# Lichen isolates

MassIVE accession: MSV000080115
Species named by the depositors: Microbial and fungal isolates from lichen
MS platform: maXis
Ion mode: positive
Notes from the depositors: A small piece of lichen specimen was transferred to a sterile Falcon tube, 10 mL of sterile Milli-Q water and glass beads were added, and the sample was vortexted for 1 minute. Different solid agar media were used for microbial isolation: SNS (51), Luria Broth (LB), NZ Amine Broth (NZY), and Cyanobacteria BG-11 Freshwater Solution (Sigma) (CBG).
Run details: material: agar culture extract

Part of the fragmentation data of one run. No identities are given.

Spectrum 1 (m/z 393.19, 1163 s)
strong (>30%): 393.21
medium (5-30%): 51.29 69.01 132.99 141.09 144.20 154.01 156.00 160.00 210.11 211.85 221.05 234.38 244.72 269.94 273.70 286.59 299.14 323.50 346.53 354.31 359.19 390.33 390.96 391.21 391.25 391.36 393.30 393.38

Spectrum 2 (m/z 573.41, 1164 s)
strong (>30%): 573.43
medium (5-30%): 129.99 140.08 173.08 200.11 214.97 218.12 220.98 228.94 241.22 243.93 261.13 276.75 278.70 292.12 304.96 313.27 361.96 393.35 403.50 409.80 411.81 419.26 424.45 439.34 490.97 508.96 518.98 549.16 552.52 570.36 570.69 570.89 571.48 571.52 573.29

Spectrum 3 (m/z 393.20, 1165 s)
strong (>30%): 393.21
medium (5-30%): 163.21 168.94 179.85 205.54 207.21 223.13 226.95 227.03 286.12 293.79 297.07 317.29 318.82 337.12 343.22 377.17 384.38 393.30

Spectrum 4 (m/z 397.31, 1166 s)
strong (>30%): 397.33
medium (5-30%): 50.20 101.10 113.09 137.06 145.96 162.07 166.77 167.14 180.02 190.00 207.05 220.95 241.86 259.69 312.34 313.16 342.97 344.31 350.08 381.30 381.34 388.34 394.21 394.33 395.22
weak (<5%): 120.00 258.22 334.26 357.14 384.31 394.28 394.69 397.08

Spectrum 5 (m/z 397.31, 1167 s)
strong (>30%): 397.33
medium (5-30%): 141.00 280.01 298.12 311.30 314.11 343.66 354.97 359.15 394.36 395.23 397.07 397.29
weak (<5%): 82.45 129.03 229.92 253.98 288.97 299.97 331.18 338.32 357.14 366.19 366.32 367.77 392.86 394.21 394.28 395.16

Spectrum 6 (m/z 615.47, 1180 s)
strong (>30%): 329.24 615.49
medium (5-30%): 108.05 136.61 142.07 149.13 166.70 173.08 198.11 199.02 203.61 261.13 261.23 275.13 294.68 299.28 304.87 309.14 330.24 338.26 345.20 375.33 435.27 440.30 459.46 580.47 593.54 600.51 602.49 605.52 612.43 612.93 613.36 613.42 613.57 615.56

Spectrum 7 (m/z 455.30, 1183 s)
strong (>30%): 455.32
medium (5-30%): 126.97 165.05 168.99 173.01 216.92 242.85 262.10 264.16 267.07 268.22 270.14 279.19 299.27 303.10 315.16 317.91 333.21 338.28 399.38 401.16 413.06 413.26 414.27 416.37 417.02 452.21 452.34 452.48 453.40 455.44

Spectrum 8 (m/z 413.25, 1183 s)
strong (>30%): 413.26
medium (5-30%): 59.76 99.18 135.12 152.69 173.08 181.95 216.92 236.98 252.08 257.66 295.53 301.14 302.16 315.16 329.25 335.55 345.24 348.37 349.18 349.22 356.95 358.16 371.15 371.98 397.15 410.24 411.30 413.12 413.36

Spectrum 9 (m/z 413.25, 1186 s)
strong (>30%): 413.27
medium (5-30%): 301.14 410.23
weak (<5%): 101.73 107.96 108.76 137.06 173.08 175.04 176.68 185.87 206.99 213.09 215.88 236.27 271.18 294.35 309.96 311.34 315.17 324.18 330.27 344.37 353.20 357.14 367.50 371.17 390.12 393.04 397.79 411.24 411.30 411.34 411.37 413.16 413.36

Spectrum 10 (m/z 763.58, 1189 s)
strong (>30%): 393.29 394.30
medium (5-30%): 146.97 184.07 185.07 224.17 243.83 699.79 727.50 751.46 759.58 760.56 761.57
weak (<5%): 77.38 104.01 146.12 164.01 226.94 268.64 286.32 315.12 325.10 327.22 337.13 384.91 388.92 395.21 396.69 540.87 587.46 615.48 655.15 688.97 702.84 727.99

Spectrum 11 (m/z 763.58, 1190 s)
strong (>30%): 393.30
medium (5-30%): 127.21 184.07 185.07 217.11 261.52 276.93 281.17 289.36 394.30 395.30 455.30 759.57 760.57
weak (<5%): 48.71 78.95 129.98 144.09 155.54 185.99 226.95 304.64 348.80 371.16 420.88 440.93 524.38 557.87 624.83 674.35 763.61

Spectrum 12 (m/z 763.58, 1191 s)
strong (>30%): 393.30 394.30
medium (5-30%): 50.74 91.36 107.37 109.02 120.97 125.00 130.99 158.96 173.07 184.07 248.89 264.25 302.93 314.27 317.20 329.25 340.90 343.11 352.91 355.10 362.94 391.65 395.31 430.94 445.07 463.23 496.38 506.27 526.83 587.33 633.56 759.58 760.70 760.76

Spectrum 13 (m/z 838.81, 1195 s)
strong (>30%): 226.95
medium (5-30%): 117.04 124.91 158.96 202.74 220.96 247.83 265.11 265.96 294.94 359.15 361.18 392.27 397.24 421.28 430.91 465.20 466.20 469.28 483.18 486.90 498.90 518.93 519.28 566.90 621.91 629.29 634.88 634.95 702.86 703.87 725.90 771.91 775.54 781.55 838.57

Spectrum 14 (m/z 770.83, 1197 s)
strong (>30%): 226.95 498.90
medium (5-30%): 129.99 146.99 153.03 158.96 199.89 208.29 217.11 221.04 229.03 265.97 269.23 294.94 302.15 304.40 327.05 362.93 406.21 414.97 430.91 431.92 461.00 483.23 500.90 519.27 566.88 570.99 633.56 634.87 635.85 636.54 766.54 767.54 768.54 771.03

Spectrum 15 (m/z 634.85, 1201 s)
strong (>30%): 226.95 362.93 430.91
medium (5-30%): 158.96 227.95 228.95 431.92 498.90 634.86
weak (<5%): 294.94 363.93 566.89 634.53

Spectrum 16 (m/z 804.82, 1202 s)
strong (>30%): 226.95 362.92 430.91 801.54
medium (5-30%): 89.21 115.47 147.00 158.97 180.75 199.56 209.35 220.17 223.74 227.96 228.96 242.92 266.76 294.94 337.25 355.38 363.93 418.72 431.90 442.69 448.04 488.88 498.90 566.88 634.89 673.89 702.87 770.85 801.68 802.54 804.56 804.85
